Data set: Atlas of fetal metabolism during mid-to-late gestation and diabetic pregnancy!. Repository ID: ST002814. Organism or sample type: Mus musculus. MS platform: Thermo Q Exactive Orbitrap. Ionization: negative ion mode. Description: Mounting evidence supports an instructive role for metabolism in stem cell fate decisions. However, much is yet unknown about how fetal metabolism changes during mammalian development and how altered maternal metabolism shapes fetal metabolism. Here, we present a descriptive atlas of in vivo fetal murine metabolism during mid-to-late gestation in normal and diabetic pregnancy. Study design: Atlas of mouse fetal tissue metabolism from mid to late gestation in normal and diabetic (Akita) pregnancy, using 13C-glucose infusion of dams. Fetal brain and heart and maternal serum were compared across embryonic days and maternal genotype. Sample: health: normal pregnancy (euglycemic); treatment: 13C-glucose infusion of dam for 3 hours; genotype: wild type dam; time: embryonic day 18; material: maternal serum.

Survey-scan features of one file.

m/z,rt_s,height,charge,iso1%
253.0373,266,5.9e4,-,-
291.0882,266,5.7e4,-,-
229.0469,266,5.5e4,-,-
118.0493,266,5.3e4,-,-
130.0751,266,4.8e4,-,-
159.0282,266,4.8e4,-,-
189.0561,266,4.7e4,-,-
162.0214,266,4.7e4,-,-
215.0526,266,4.4e4,-,-
381.2013,266,4.3e4,-,-
387.0752,266,3.9e4,-,-
173.9559,266,3.9e4,-,-
381.0406,266,3.5e4,-,-
191.0539,266,3.1e4,-,-
232.9233,266,3.0e4,-,-
214.0686,266,3.0e4,-,-
192.0319,266,2.8e4,-,-
347.1097,266,2.6e4,-,-
243.1224,266,2.6e4,-,-
220.0809,266,2.5e4,-,-
112.0387,266,2.3e4,-,-
325.9660,266,2.3e4,-,-
167.0639,266,2.2e4,-,-
225.0865,266,2.1e4,-,-
265.1467,266,1.9e4,-,-
89.0145,269,2.6e5,-,-
130.1244,269,1.6e5,-,-
207.0759,269,1.6e5,-,-
336.0709,269,1.4e5,-,-
161.0439,269,1.3e5,-,-
270.1007,269,1.3e5,-,-
182.9375,269,1.3e5,-,-
144.9738,269,8.6e4,-,-
115.0020,269,7.9e4,-,-
74.0232,269,7.4e4,-,-
154.9455,269,6.8e4,-,-
197.0206,269,5.9e4,-,-
170.0779,269,5.3e4,-,-
130.0922,269,4.8e4,-,-
226.0739,269,4.1e4,-,-
363.1755,269,3.8e4,-,-
230.1133,269,3.5e4,-,-
192.9972,269,3.4e4,-,-
130.0937,269,3.1e4,-,-
193.1417,269,3.0e4,-,-
283.1626,269,3.0e4,-,-
310.1283,269,2.6e4,-,-
148.0058,269,2.6e4,-,-
166.0451,269,2.6e4,-,-
154.0606,269,2.4e4,-,-
307.1650,269,2.4e4,-,-
229.1068,269,2.3e4,-,-
393.0703,269,2.3e4,-,-
122.0707,269,2.1e4,-,-
374.0246,269,2.0e4,-,-
177.0324,269,2.0e4,-,-
244.1178,269,2.0e4,-,-
254.0609,269,2.0e4,-,-
113.0592,269,1.6e4,-,-
89.0331,273,2.9e5,-,-
89.0004,273,2.4e5,-,-
160.0962,273,2.3e5,1,7
202.1070,273,2.1e5,-,-
158.1169,273,2.0e5,-,-
130.0705,273,1.9e5,-,-
130.1033,273,1.7e5,-,-
348.0896,273,1.1e5,-,-
130.0907,273,1.1e5,-,-
301.9991,273,7.0e4,-,-
149.0437,273,6.8e4,-,-
182.9737,273,4.0e4,-,-
220.1177,273,3.9e4,-,-
184.9340,273,3.8e4,-,-
142.9944,273,3.7e4,-,-
253.0917,273,3.7e4,-,-
286.0897,273,3.6e4,-,-
193.0419,273,3.2e4,-,-
131.0437,273,2.5e4,-,-
341.1734,273,2.4e4,-,-
145.0125,273,2.3e4,-,-
175.0167,273,2.1e4,-,-
264.1077,276,2.0e5,-,-
131.0826,276,6.2e4,-,-
200.1025,276,3.7e4,-,-
150.0157,276,2.1e4,-,-
219.0881,276,2.0e4,-,-
308.0721,279,1.5e5,-,-
306.0565,279,1.1e5,-,-
256.0662,279,7.9e4,-,-
334.0432,279,5.2e4,-,-
182.9800,279,3.9e4,-,-
218.0849,279,2.8e4,-,-
220.0917,279,2.5e4,-,-
102.9855,279,2.3e4,-,-
92.0568,279,2.2e4,-,-
181.0352,279,2.1e4,-,-
167.1062,279,1.9e4,-,-
123.9004,279,1.9e4,-,-
302.0343,279,1.8e4,-,-
99.0435,279,1.6e4,-,-
210.0792,279,1.5e4,-,-
130.0463,282,1.8e5,-,-
300.1187,282,9.8e4,-,-
217.0815,282,9.2e4,-,-
236.0511,282,6.6e4,-,-
328.0981,282,6.5e4,-,-
101.9792,282,5.3e4,-,-
124.9824,282,5.0e4,-,-
200.0510,282,4.9e4,-,-
339.9255,282,4.6e4,-,-
213.0114,282,3.4e4,-,-
349.0847,282,2.9e4,-,-
182.9435,282,2.8e4,-,-
161.0917,282,2.5e4,-,-
265.1031,282,2.2e4,-,-
273.0752,285,2.3e5,1,8
251.0308,285,6.4e4,-,-
130.1058,285,4.6e4,-,-
123.9870,285,4.3e4,-,-
259.0672,285,4.0e4,-,-
280.0771,285,3.1e4,-,-
157.0150,285,3.0e4,-,-
236.9786,285,2.6e4,-,-
162.9384,285,2.4e4,-,-
124.0388,285,1.4e4,-,-
178.0706,288,3.5e5,1,9
130.1261,288,1.2e5,-,-
179.0657,288,3.6e4,-,-
112.0217,288,3.4e4,-,-
245.1018,288,3.1e4,-,-
253.0850,288,2.5e4,-,-
283.1320,288,1.9e4,-,-
169.0855,288,1.6e4,-,-
156.0115,291,9.4e4,-,-
233.0200,291,8.6e4,-,-
310.0953,291,8.3e4,1,28
115.0020,291,8.2e4,-,-
188.0348,291,7.4e4,-,-
322.0074,291,4.7e4,-,-
342.1214,291,4.5e4,-,-
182.9293,291,4.3e4,-,-
373.0905,291,4.3e4,-,-
232.0247,291,3.1e4,-,-
148.0611,291,3.1e4,-,-
147.9945,291,2.7e4,-,-
244.0305,291,1.8e4,-,-
117.0735,291,1.5e4,-,-
250.0669,294,3.8e5,1,20
313.9296,294,7.5e4,-,-
190.0810,294,5.0e4,-,-
237.9491,294,4.7e4,-,-
444.1967,294,4.3e4,-,-
201.1116,294,4.0e4,-,-
242.0504,294,3.0e4,-,-
255.0862,294,3.0e4,-,-
127.0496,294,2.9e4,-,-
131.0082,294,2.1e4,-,-
94.9759,294,1.4e4,-,-
144.0285,297,2.6e5,1,16
406.1965,297,1.1e5,1,24
126.0180,297,1.0e5,-,-
236.9518,297,6.8e4,-,-
341.1186,297,5.2e4,-,-
374.1140,297,5.0e4,-,-
100.0388,297,3.4e4,-,-
428.1782,297,3.2e4,-,-
209.0399,297,3.0e4,-,-
499.1457,297,2.9e4,-,-
231.0220,297,2.9e4,-,-
491.1736,297,2.8e4,-,-
272.0490,297,2.7e4,-,-
269.0404,297,2.5e4,-,-
284.1432,297,2.4e4,-,-
94.9911,297,2.2e4,-,-
241.1068,297,2.1e4,-,-
204.9799,297,1.8e4,-,-
164.9535,297,1.8e4,-,-
175.0233,297,1.5e4,-,-
288.0590,300,2.4e5,1,11
320.1600,300,2.2e5,1,17
182.9875,300,1.3e5,-,-
203.1106,300,8.7e4,-,-
203.0039,300,7.6e4,-,-
278.1233,300,7.6e4,1,28
265.0559,300,7.5e4,-,-
203.1585,300,6.7e4,-,-
241.0371,300,6.6e4,-,-
317.0992,300,5.3e4,-,-
203.0659,300,5.0e4,-,-
266.0620,300,4.5e4,-,-
279.0933,300,4.5e4,-,-
436.1503,300,3.8e4,-,-
451.1345,300,3.5e4,-,-
610.2854,300,3.4e4,-,-
120.0367,300,3.2e4,-,-
137.0229,300,2.5e4,-,-
481.0192,300,2.5e4,-,-
495.1168,300,2.5e4,-,-
266.0770,300,2.4e4,-,-
301.9992,300,2.2e4,-,-
